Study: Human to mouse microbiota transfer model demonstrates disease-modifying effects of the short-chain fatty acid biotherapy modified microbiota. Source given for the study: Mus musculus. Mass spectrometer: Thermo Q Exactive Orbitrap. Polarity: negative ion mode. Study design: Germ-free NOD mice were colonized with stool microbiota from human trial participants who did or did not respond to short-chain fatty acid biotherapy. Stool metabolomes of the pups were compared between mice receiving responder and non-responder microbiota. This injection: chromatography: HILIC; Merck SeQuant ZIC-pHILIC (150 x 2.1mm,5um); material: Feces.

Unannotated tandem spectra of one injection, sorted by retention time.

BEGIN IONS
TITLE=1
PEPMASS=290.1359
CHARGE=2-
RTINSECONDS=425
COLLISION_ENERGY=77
59.0134 7
61.9879 5
79.9572 57
80.9650 21
83.0498 5
85.0293 6
95.9521 15
96.9600 52
97.0292 5
125.0243 6
252.1267 5
281.1308 18
290.1360 100
343.1210 22
344.1262 5
519.2789 52
520.2814 20
521.2750 8
END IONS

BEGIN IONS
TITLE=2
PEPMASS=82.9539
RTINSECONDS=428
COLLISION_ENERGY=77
55.0185 1
66.9589 17
71.0137 1
82.9540 100
END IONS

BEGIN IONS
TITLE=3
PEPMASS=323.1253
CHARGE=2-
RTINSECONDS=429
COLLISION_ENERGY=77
61.9881 6
69.0342 5
79.9572 52
80.9649 10
93.0343 5
95.9522 30
96.9600 78
97.0659 10
111.0449 4
114.0562 4
125.0243 4
153.0554 14
153.0671 9
308.1016 29
308.6026 9
309.1078 13
323.1245 100
324.6329 12
END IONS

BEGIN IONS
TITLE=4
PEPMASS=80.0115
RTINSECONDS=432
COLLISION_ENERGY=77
61.9508 72
61.9877 100
63.9623 98
65.0138 86
66.9184 93
END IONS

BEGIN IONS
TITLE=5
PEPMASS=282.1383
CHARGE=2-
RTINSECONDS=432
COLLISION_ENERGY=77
79.9571 44
80.9650 4
94.0296 3
95.9522 29
96.9600 39
110.0248 5
220.0615 4
259.1361 4
282.1383 100
283.6463 4
303.1273 3
435.2204 18
436.2254 6
437.2360 64
438.2394 18
439.2368 5
505.2583 8
506.2651 2
END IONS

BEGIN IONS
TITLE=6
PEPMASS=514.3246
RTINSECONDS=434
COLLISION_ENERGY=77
61.9880 95
79.9571 100
80.9650 18
83.0500 5
96.9600 8
106.9807 17
124.0073 17
225.1608 3
451.3293 5
END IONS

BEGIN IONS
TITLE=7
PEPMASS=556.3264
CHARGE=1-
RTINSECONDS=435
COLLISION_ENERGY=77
78.9588 100
79.9570 6
80.9650 3
96.9693 3
111.9566 5
125.0009 8
152.9956 30
255.2332 27
256.2359 5
END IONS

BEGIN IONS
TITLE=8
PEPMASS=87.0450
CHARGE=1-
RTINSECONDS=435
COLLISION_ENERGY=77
85.9993 2
87.0450 100
END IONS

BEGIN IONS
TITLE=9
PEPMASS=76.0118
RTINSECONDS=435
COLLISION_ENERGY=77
53.1783 98
59.9388 100
END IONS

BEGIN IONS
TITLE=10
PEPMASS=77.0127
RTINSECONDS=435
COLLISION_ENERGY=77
50.9497 10
52.4280 9
57.1625 9
57.5689 10
58.6272 10
59.9668 28
62.7450 10
70.1941 12
71.5357 11
77.0127 100
END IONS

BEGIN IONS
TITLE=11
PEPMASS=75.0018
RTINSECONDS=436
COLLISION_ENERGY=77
75.0085 100
END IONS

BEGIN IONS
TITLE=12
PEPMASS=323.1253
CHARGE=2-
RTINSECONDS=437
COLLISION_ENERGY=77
69.0343 4
79.9572 52
80.9650 8
82.9539 4
95.9522 28
96.9600 77
97.0292 3
97.0659 6
98.9558 4
125.0242 3
153.0554 8
153.0670 4
308.1011 23
308.6028 10
309.1071 9
323.1244 100
324.6321 17
325.1309 5
END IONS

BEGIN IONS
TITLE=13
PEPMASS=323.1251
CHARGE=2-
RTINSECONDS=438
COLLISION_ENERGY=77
79.9572 54
80.9650 7
81.9529 4
82.9540 5
93.0343 3
95.9522 31
96.9600 83
97.0657 5
98.9557 3
114.0560 4
125.0243 4
153.0555 7
308.1010 23
308.6026 9
309.1065 13
323.1245 100
324.6333 18
325.1331 9
END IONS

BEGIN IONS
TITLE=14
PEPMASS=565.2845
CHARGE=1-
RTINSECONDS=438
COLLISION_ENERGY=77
78.9588 14
79.9572 55
80.9651 6
92.0623 3
92.0686 6
94.0299 3
95.9522 25
96.9599 65
114.0561 2
303.1289 2
535.2365 16
536.2411 7
565.2836 100
END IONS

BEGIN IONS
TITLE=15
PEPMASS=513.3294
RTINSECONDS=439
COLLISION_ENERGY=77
61.9880 92
79.9571 100
80.9650 16
83.0500 7
106.9807 15
124.0073 17
225.1609 5
451.3288 11
END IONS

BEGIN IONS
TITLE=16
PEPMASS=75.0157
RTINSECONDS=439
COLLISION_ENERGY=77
57.1941 100
END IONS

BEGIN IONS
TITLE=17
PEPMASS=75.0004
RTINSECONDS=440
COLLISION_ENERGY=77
75.0085 100
END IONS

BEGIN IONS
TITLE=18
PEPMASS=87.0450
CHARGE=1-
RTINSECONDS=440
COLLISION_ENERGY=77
87.0450 100
END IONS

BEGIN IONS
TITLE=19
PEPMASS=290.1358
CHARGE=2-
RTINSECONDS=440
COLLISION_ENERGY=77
79.9572 79
80.9650 21
83.0501 5
85.0293 4
95.9522 22
96.9600 65
252.1279 13
267.1318 5
268.1219 5
281.1307 12
281.6325 6
290.1360 100
343.1221 21
435.2192 7
519.2780 60
520.2811 19
521.2747 9
535.2719 5
END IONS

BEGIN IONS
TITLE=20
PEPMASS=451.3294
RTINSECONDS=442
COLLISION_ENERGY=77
78.9588 54
83.0500 5
140.0117 9
196.0379 9
255.2326 100
END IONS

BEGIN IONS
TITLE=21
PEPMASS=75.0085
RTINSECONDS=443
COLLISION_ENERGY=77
56.6939 3
75.0085 100
END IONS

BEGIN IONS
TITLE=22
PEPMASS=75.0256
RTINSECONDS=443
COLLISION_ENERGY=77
75.0085 100
END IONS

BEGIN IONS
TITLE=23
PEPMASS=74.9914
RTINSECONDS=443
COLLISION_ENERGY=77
75.0085 100
END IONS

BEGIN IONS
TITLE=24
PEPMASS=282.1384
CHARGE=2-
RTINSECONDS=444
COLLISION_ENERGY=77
79.9571 57
80.9651 5
85.0293 3
95.9521 38
96.9600 56
98.9557 2
110.0246 4
220.0605 3
282.1382 100
283.6477 14
303.1270 4
435.2206 22
436.2243 7
437.2361 70
438.2395 18
439.2358 5
505.2587 8
506.2661 3
END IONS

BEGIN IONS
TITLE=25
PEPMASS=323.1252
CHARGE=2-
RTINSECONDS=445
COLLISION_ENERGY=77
78.9588 3
79.9571 48
80.9649 6
81.9530 2
95.9521 27
96.9600 72
97.0658 3
114.0559 3
153.0556 4
153.0671 3
308.1011 25
308.6029 9
309.1078 12
309.6089 3
323.1245 100
324.6328 13
549.2902 3
END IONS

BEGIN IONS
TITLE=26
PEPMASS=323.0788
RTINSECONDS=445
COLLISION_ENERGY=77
78.9586 3
79.9572 74
80.9650 7
93.0345 3
95.9522 40
96.9600 100
97.0658 4
114.0560 3
153.0672 3
308.1011 35
309.1074 17
END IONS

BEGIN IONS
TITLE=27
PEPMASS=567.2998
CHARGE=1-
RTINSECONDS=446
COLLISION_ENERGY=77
61.9880 2
63.0354 5
78.9589 18
79.9572 56
80.9651 6
81.9529 3
85.0293 3
92.0669 6
95.9522 34
96.9601 41
114.0561 3
303.1271 4
423.2219 2
537.2513 21
538.2566 6
567.2989 100
END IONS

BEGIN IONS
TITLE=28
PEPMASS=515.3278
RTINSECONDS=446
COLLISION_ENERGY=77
61.9880 79
79.9572 100
80.9650 17
81.9530 5
96.9600 5
106.9807 16
124.0073 19
END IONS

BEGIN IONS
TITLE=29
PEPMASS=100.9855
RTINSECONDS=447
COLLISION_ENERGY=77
56.9954 100
60.9927 76
END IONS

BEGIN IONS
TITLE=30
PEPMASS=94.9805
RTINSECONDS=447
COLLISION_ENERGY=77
75.9620 4
76.9698 100
77.9694 6
94.9805 72
END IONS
